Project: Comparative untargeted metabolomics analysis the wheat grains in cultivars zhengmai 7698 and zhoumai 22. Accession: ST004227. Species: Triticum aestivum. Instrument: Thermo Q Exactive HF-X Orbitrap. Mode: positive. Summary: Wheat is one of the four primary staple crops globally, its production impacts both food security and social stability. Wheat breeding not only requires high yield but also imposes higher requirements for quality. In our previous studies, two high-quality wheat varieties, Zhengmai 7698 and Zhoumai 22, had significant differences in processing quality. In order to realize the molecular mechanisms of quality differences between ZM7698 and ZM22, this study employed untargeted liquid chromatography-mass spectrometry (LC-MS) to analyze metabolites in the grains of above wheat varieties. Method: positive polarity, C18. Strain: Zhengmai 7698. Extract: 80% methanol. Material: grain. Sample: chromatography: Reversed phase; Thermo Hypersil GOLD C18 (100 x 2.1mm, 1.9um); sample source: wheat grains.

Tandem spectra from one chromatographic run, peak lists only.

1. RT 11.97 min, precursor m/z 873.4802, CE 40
95.0860	166
118.9208	158
136.9313	990
154.9415	963
172.9526	506
298.9839	502
300.9460	298
313.2741	230
316.9942	604
319.1934	369
337.2041	313
337.2731	140
873.4772	999

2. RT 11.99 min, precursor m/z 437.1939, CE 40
56.9653	27
84.9597	63
119.1354	20
136.9309	39
154.9413	37
158.9276	73
172.9529	19
186.9227	27
204.9332	30
206.9294	29
214.9173	33
232.9287	97
250.9379	35
300.9464	59
300.9880	36
316.9934	22
392.8531	36
401.8572	26
404.8548	22
405.3026	26
413.8444	17
437.1911	999

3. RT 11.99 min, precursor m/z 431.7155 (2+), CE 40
67.0549	64
84.9603	202
136.9312	120
154.9420	121
186.9243	67
214.9180	92
216.8082	372
232.9279	142
300.9498	80
300.9812	64
319.1957	176
337.2050	149
350.2383	117
362.2386	101
408.7123	999
409.2121	320
417.7154	118
422.7081	130
424.1908	130
431.7154	420
473.1272	70
473.1966	133

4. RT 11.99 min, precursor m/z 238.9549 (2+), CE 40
84.9602	999
102.9705	65
132.9286	36
160.9236	88
174.9003	91
176.9462	31
178.9340	32
182.9563	42
188.9190	62
192.9110	110
194.9556	80
206.9291	169
210.9213	42
210.9517	79
224.8985	36
224.9277	95
224.9405	94
224.9658	809
242.9081	52
242.9771	257
300.9445	59
300.9879	40

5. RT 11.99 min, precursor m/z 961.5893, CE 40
153.9619	164
300.8647	193
300.9074	234
300.9747	697
849.7349	174
961.5834	999

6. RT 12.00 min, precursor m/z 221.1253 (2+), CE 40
58.0658	235
59.0692	6
74.0607	11
84.9602	18
90.9771	25
114.9182	5
132.9287	17
138.0909	8
146.0601	6
148.0758	11
160.0757	15
160.9234	25
174.9002	7
178.9342	11
188.9185	16
192.9107	6
206.9292	28
217.7252	11
221.1282	999
224.9392	16

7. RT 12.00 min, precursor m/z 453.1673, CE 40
56.9087	37
84.9602	113
149.1742	40
158.9142	41
158.9283	144
160.9243	44
186.9232	68
188.9184	51
206.9296	78
232.9291	131
250.9384	55
300.9480	270
300.9899	90
306.8565	39
453.1665	999

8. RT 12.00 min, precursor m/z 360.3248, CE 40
56.9654	52
84.9602	608
93.9305	46
125.9696	45
130.9331	49
158.9279	693
176.9386	200
186.9231	195
204.9342	239
214.9180	182
232.9283	999
234.9198	52
250.9384	507
300.9803	199
314.2069	165
321.0006	54
332.2187	83
360.3239	695

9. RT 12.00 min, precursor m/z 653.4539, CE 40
84.0796	135
255.0858	191
300.9692	999
438.8372	173
494.9276	179
528.9795	182
